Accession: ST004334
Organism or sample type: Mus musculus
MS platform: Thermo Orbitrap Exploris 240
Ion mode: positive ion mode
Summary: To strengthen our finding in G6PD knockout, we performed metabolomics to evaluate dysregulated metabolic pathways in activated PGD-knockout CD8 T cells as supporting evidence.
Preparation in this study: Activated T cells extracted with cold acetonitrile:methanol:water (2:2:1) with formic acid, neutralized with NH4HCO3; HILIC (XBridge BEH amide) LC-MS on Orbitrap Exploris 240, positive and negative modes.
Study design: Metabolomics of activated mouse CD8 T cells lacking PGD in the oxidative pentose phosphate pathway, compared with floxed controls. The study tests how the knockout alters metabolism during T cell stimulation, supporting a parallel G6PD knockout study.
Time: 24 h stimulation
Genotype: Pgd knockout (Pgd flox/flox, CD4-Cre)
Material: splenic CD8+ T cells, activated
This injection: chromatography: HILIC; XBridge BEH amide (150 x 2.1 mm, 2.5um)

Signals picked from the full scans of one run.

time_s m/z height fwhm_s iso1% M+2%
935 515.033 2.3e5 9 - -
935 698.904 2.3e5 26 - -
935 459.950 2.2e5 31 - -
935 710.397 1.8e5 9 - -
935 687.424 1.4e5 7 - -
936 739.906 4.1e5 27 - -
936 669.961 2.7e5 25 - -
936 616.901 2.6e5 27 - -
936 130.958 2.4e5 39 - -
936 792.400 2.3e5 25 - -
936 522.918 2.3e5 25 - -
936 844.882 2.0e5 17 - -
936 393.210 1.7e5 22 - -
937 791.899 5.0e5 25 - -
937 447.941 4.0e5 29 - -
937 517.992 3.2e5 27 - -
937 456.986 2.2e5 18 - -
937 684.926 2.2e5 31 - -
937 387.446 2.0e5 15 - -
937 657.981 1.9e5 17 - -
937 278.944 1.9e5 32 - -
937 269.019 1.8e5 17 - -
937 552.440 1.4e5 9 - -
938 268.986 7.0e5 19 - -
938 616.413 4.5e5 29 - -
938 914.904 4.0e5 24 - -
938 709.896 3.5e5 27 - -
938 292.971 2.9e5 32 - -
938 657.902 2.3e5 27 - -
938 268.980 2.2e5 14 - -
938 374.978 2.1e5 30 - -
938 350.983 2.0e5 15 - -
938 680.876 1.9e5 22 - -
938 816.927 1.7e5 24 - -
938 597.040 1.6e5 15 - -
938 906.917 1.4e5 5 - -
939 780.420 5.0e5 23 - -
939 416.466 4.3e5 23 - -
939 172.980 3.6e5 30 - -
939 476.962 3.5e5 23 - -
939 511.928 2.6e5 30 - -
939 522.931 2.4e5 27 - -
939 493.974 2.0e5 21 - -
939 268.979 2.0e5 33 - -
939 874.899 1.9e5 25 - -
939 894.902 1.5e5 17 - -
940 786.983 3.5e5 21 - -
940 269.016 2.8e5 27 - -
940 524.954 2.2e5 25 - -
941 418.989 5.2e5 25 - -
941 788.938 4.9e5 28 - -
941 350.990 4.9e5 25 - -
941 657.415 3.7e5 27 - -
941 833.402 2.5e5 26 - -
941 442.951 2.2e5 27 - -
941 212.972 1.6e5 34 - -
942 551.940 6.1e5 25 - -
942 943.925 5.2e5 20 - -
942 698.416 4.7e5 25 - -
942 351.016 4.7e5 25 - -
942 474.002 2.7e5 26 - -
942 555.001 2.6e5 25 - -
942 879.964 2.5e5 16 - -
942 616.979 2.3e5 22 - -
942 369.903 2.1e5 27 - -
942 538.996 2.0e5 12 - -
942 664.999 1.9e5 17 - -
942 606.957 1.8e5 21 - -
942 529.945 1.8e5 10 - -
942 980.934 1.7e5 8 - -
942 850.442 6.6e5 21 - -
942 662.976 6.6e5 16 - -
942 510.950 5.9e5 22 - -
942 592.941 3.2e5 22 - -
942 705.958 2.8e5 25 - -
942 885.883 2.7e5 25 - -
942 563.921 2.5e5 16 - -
943 742.969 5.9e5 24 - -
943 432.989 5.8e5 23 - -
943 514.988 4.2e5 22 - -
943 292.951 3.9e5 13 - -
943 226.982 3.4e5 18 - -
943 456.950 2.9e5 24 - -
943 374.951 2.6e5 10 - -
943 920.966 2.3e5 11 - -
943 973.948 1.9e5 11 - -
943 518.017 1.7e5 9 - -
943 633.942 1.6e5 11 - -
944 445.487 4.8e5 16 29 -
944 351.013 4.5e5 22 - -
944 873.902 3.3e5 22 - -
944 187.007 2.1e5 18 - -
944 416.953 1.6e5 14 - -
945 498.958 6.0e5 24 32 -
945 592.954 5.3e5 19 - -
945 433.024 5.2e5 24 - -
945 269.013 4.7e5 22 - -
945 515.032 2.9e5 14 - -
945 269.022 2.6e5 10 - -
945 351.020 2.2e5 14 - -
945 433.030 2.0e5 12 - -
945 531.961 1.9e5 5 - -
945 892.922 1.7e5 18 - -
945 415.923 1.6e5 12 - -
945 540.473 1.5e5 8 - -
946 739.418 6.0e5 25 - -
946 960.966 5.7e5 14 65 -
946 428.447 5.1e5 25 - -
946 756.961 5.0e5 16 - -
946 920.465 4.6e5 18 - -
946 604.921 4.2e5 29 - -
946 435.961 4.0e5 25 - -
946 691.997 3.9e5 16 - -
946 949.988 3.8e5 16 - -
946 797.961 3.7e5 17 - -
946 187.004 3.6e5 19 - -
946 598.992 2.6e5 24 - -
946 470.437 2.5e5 28 - -
946 568.939 2.5e5 15 - -
946 597.512 2.2e5 16 - -
946 908.986 2.1e5 6 - -
946 646.937 1.9e5 24 - -
946 729.921 1.4e5 7 - -
947 931.945 6.6e5 16 72 -
947 867.483 6.5e5 14 134 -
947 855.001 6.0e5 14 54 -
947 500.992 4.9e5 22 - -
947 556.010 3.8e5 12 - -
947 608.951 3.7e5 12 - -
947 514.968 3.3e5 16 - -
947 973.447 3.0e5 15 - -
947 269.018 2.9e5 6 - -
947 868.962 2.9e5 22 - -
947 751.399 2.7e5 27 - -
947 527.937 2.2e5 22 - -
947 990.487 2.0e5 9 - -
947 497.927 2.0e5 7 - -
947 906.917 1.8e5 5 - -
947 596.979 1.8e5 20 - -
947 740.407 1.7e5 22 - -
948 907.984 6.7e5 14 58 -
948 902.924 6.5e5 20 70 -
948 773.499 5.2e5 14 47 -
948 336.986 3.9e5 27 - -
948 989.987 3.6e5 11 - -
948 543.982 3.4e5 15 - -
948 896.003 3.3e5 14 68 -
948 944.426 3.3e5 19 - -
948 870.941 3.0e5 26 - -
948 582.996 2.8e5 18 - -
948 505.983 2.4e5 16 - -
948 792.965 2.4e5 18 - -
948 800.953 2.3e5 24 - -
948 600.970 2.0e5 27 - -
948 558.965 1.9e5 18 - -
948 621.921 1.8e5 13 - -
948 511.439 1.4e5 7 - -
949 972.946 6.9e5 17 - -
949 706.934 6.7e5 31 - -
949 810.920 6.7e5 29 - -
949 720.016 6.7e5 14 46 -
949 891.444 5.8e5 15 81 -
949 458.971 5.7e5 29 - -
949 492.943 4.8e5 24 - -
949 950.964 4.7e5 20 - -
949 821.421 4.5e5 22 - -
949 814.501 4.0e5 12 - -
949 129.957 3.9e5 40 - -
949 444.944 3.4e5 18 - -
949 228.992 3.3e5 34 - -
949 473.965 3.2e5 12 - -
949 661.935 3.0e5 13 - -
949 584.984 2.9e5 17 - -
949 937.005 2.8e5 11 - -
949 226.994 2.8e5 35 - -
949 812.899 2.7e5 33 - -
949 710.963 2.7e5 21 - -
949 780.922 2.3e5 21 - -
949 555.968 2.3e5 11 - -
949 984.927 2.1e5 14 - -
949 955.905 2.0e5 20 - -
949 874.403 2.0e5 21 - -
949 403.942 1.8e5 9 - -
950 376.967 6.4e5 30 - -
950 702.936 4.5e5 15 - -
950 686.923 4.1e5 25 - -
950 802.019 4.0e5 14 - -
950 574.946 3.8e5 20 - -
950 579.931 3.3e5 16 - -
950 440.427 3.0e5 28 - -
950 952.944 2.6e5 25 - -
950 850.944 2.6e5 16 - -
950 403.984 2.2e5 15 - -
950 915.405 2.0e5 21 - -
950 581.475 1.8e5 8 - -
950 656.949 1.8e5 8 - -
950 652.921 1.7e5 7 - -
951 481.429 5.8e5 29 78 -
951 227.661 5.5e5 11 - -
951 268.983 4.3e5 25 - -
951 428.935 3.5e5 29 - -
951 515.033 2.7e5 5 - -
951 456.925 2.1e5 22 - -
951 632.912 2.1e5 15 - -
951 539.918 2.0e5 9 - -
951 185.115 1.9e5 35 - -
951 486.935 1.8e5 9 - -
952 328.936 6.6e5 27 - -
952 602.923 5.6e5 33 - -
952 575.901 3.5e5 29 - -
952 226.995 3.3e5 34 - -
952 410.939 3.3e5 22 - -
952 516.904 3.0e5 18 - -
952 476.934 2.3e5 5 - -
952 374.979 2.0e5 7 - -
952 523.908 1.8e5 4 - -
952 413.267 1.8e5 32 - -
952 564.910 6.3e5 34 - -
952 470.926 4.8e5 31 - -
952 546.879 4.7e5 5 - -
952 627.893 4.6e5 31 - -
952 357.923 4.5e5 31 - -
952 457.961 4.3e5 34 - -
952 459.922 4.0e5 6 - -
952 575.412 4.0e5 29 - -
952 730.896 3.6e5 34 - -
952 493.409 3.6e5 31 - -
952 434.900 3.3e5 22 - -
952 463.887 3.3e5 4 - -
952 399.913 2.5e5 30 - -
952 740.896 2.2e5 29 - -
952 570.917 1.9e5 4 - -
952 598.872 1.8e5 6 - -
952 482.417 1.4e5 4 - -
953 378.921 5.6e5 6 - -
953 308.908 4.8e5 6 - -
953 411.894 4.1e5 6 - -
953 453.886 4.1e5 5 - -
953 227.983 3.8e5 37 - -
953 369.903 3.6e5 5 - -
953 494.887 3.4e5 4 - -
953 333.948 3.3e5 19 - -
953 462.904 3.2e5 5 - -
953 505.878 3.2e5 4 - -
953 535.889 3.2e5 5 - -
953 544.907 2.9e5 5 - -
953 484.886 2.9e5 5 - -
953 547.869 2.8e5 4 - -
953 506.868 2.7e5 4 - -
953 464.876 2.7e5 4 - -
953 652.847 2.1e5 4 - -
953 566.889 2.0e5 3 - -
953 399.919 2.0e5 4 - -
953 475.867 1.9e5 5 - -
953 650.872 1.9e5 3 - -
953 588.871 1.8e5 4 - -
953 732.875 1.7e5 4 - -
953 374.880 1.5e5 5 - -
953 120.966 1.0e5 5 - -
954 446.847 7.0e5 5 - -
954 356.914 6.7e5 5 - -
954 413.873 3.5e5 3 - -
954 251.944 3.4e5 7 - -
954 466.856 2.9e5 4 - -
954 266.923 2.2e5 4 - -
954 592.829 1.9e5 4 - -
954 435.856 1.8e5 4 - -
954 317.916 1.4e5 4 - -
954 332.895 1.3e5 4 - -
954 462.878 1.3e5 3 - -
954 233.078 1.3e5 7 - -
954 277.105 1.2e5 11 - -
954 458.862 1.1e5 3 - -
955 266.897 7.1e5 7 - -
955 296.918 5.3e5 5 - -
955 486.865 5.3e5 5 - -
955 349.184 4.9e5 40 15 -
955 179.035 3.9e5 3 - -
955 380.875 3.9e5 4 - -
955 250.892 3.2e5 5 - -
955 380.901 3.1e5 5 - -
955 570.848 2.8e5 4 - -
955 208.938 2.4e5 5 - -
955 128.958 2.4e5 5 - -
955 508.847 2.3e5 4 - -
955 460.841 2.1e5 5 - -
955 654.830 1.9e5 3 - -
955 332.869 1.8e5 12 - -
955 632.848 1.8e5 3 - -
955 438.859 1.7e5 5 - -
955 204.922 1.6e5 4 - -
955 526.883 1.6e5 3 - -
955 393.210 1.5e5 7 - -
955 464.884 1.4e5 3 - -
955 676.811 1.3e5 3 - -
955 290.884 1.2e5 4 - -
955 376.858 1.2e5 4 - -
955 544.823 9.6e4 4 - -
955 292.876 9.5e4 3 - -
955 522.841 9.4e4 4 - -
955 614.811 9.2e4 3 - -
955 500.860 9.1e4 3 - -
955 334.874 9.0e4 4 - -
955 252.928 6.8e4 3 - -
955 398.840 5.9e4 10 - -
955 124.937 5.7e4 7 - -
956 184.920 1.9e5 4 - -
956 716.830 1.6e5 4 - -
956 306.871 1.1e5 20 - -
956 180.904 1.0e5 10 - -
956 690.806 8.3e4 4 - -
956 392.246 5.5e4 40 - -
956 202.885 4.3e4 19 - -
956 282.871 3.4e4 16 - -
957 284.889 1.6e5 21 - -
957 242.878 4.7e4 12 - -
959 162.009 1.8e5 9 - -
959 164.007 7.8e4 8 - -
960 122.096 1.1e5 51 - -
960 482.822 4.8e4 9 - -
960 412.835 4.6e4 17 - -
962 328.852 7.4e4 19 - -
963 157.083 5.2e5 29 - -
963 127.123 5.3e4 19 - -
966 151.096 6.7e5 11 - -
966 178.059 2.2e5 8 3 -
968 399.144 9.7e4 17 20 5
968 359.124 4.8e4 14 12 -
968 259.021 4.8e4 182 - -
969 262.907 2.4e5 22 - -
969 134.117 2.2e5 172 - -
969 184.073 1.4e5 23 - -
969 165.051 4.7e4 48 - -
969 404.847 4.0e4 18 - -
971 281.048 8.7e4 13 - -
971 382.865 5.9e4 17 - -
971 240.924 4.6e4 21 - -
971 229.050 3.6e4 13 - -
971 124.087 3.6e4 119 - -
973 170.092 3.9e5 31 - -
973 133.086 2.1e5 18 - -
976 364.203 4.4e4 7 28 -
977 272.017 2.0e5 105 - -
977 217.053 1.8e5 21 - -
977 297.020 1.7e5 23 5 -
977 283.025 6.9e4 20 - -
977 394.996 6.3e4 23 - -
977 319.002 6.1e4 21 - -
977 416.978 4.3e4 21 - -
978 451.092 8.4e4 14 - -
978 371.125 4.5e4 15 - -
978 367.065 3.7e4 48 - -
978 605.164 3.4e4 9 - -
978 549.068 3.4e4 14 - -
980 275.038 3.1e5 21 5 5
980 309.151 2.5e5 11 11 -
980 331.133 2.2e5 11 9 -
980 177.087 2.1e5 12 7 -
980 171.053 1.7e5 20 5 6
980 385.146 1.7e5 11 11 -
980 287.169 1.6e5 9 10 -
980 407.128 1.3e5 12 12 -
980 138.052 1.2e5 11 - -
980 429.110 1.1e5 12 10 -
980 249.038 1.1e5 14 - -
980 483.123 7.3e4 14 - -
980 253.056 6.8e4 15 - -
980 485.205 5.8e4 9 - -
980 193.035 5.6e4 17 - -
980 583.181 5.1e4 8 - -
980 561.199 5.1e4 6 - -
980 344.086 5.0e4 14 - -
980 463.223 4.3e4 8 - -
980 251.033 4.2e4 12 - -
980 227.657 3.7e4 13 - -
980 681.159 3.5e4 9 - -
981 212.149 1.1e5 25 - -
981 134.094 8.6e4 17 - -
981 373.015 8.0e4 25 - -
981 227.659 5.2e4 23 - -
981 505.104 4.9e4 15 - -
981 527.086 4.4e4 14 - -
981 195.118 4.4e4 22 - -
982 133.093 7.3e4 8 - -
982 133.102 5.4e4 7 - -
982 300.645 3.7e4 25 28 -
983 257.179 6.9e4 28 - -
985 283.122 3.8e4 75 - -
988 195.128 4.2e4 61 - -
989 274.013 7.4e4 105 - -
992 132.102 5.0e5 44 - -
992 126.102 6.5e4 51 - -
994 133.100 7.4e4 13 - -
1000 174.123 4.9e4 10 - -
1000 325.160 3.3e4 12 - -
1006 122.071 1.7e5 17 - -
1008 327.201 9.2e4 159 - -
1011 132.102 5.7e5 18 - -
1013 170.092 3.0e5 94 - -
1013 284.178 8.0e4 178 - -
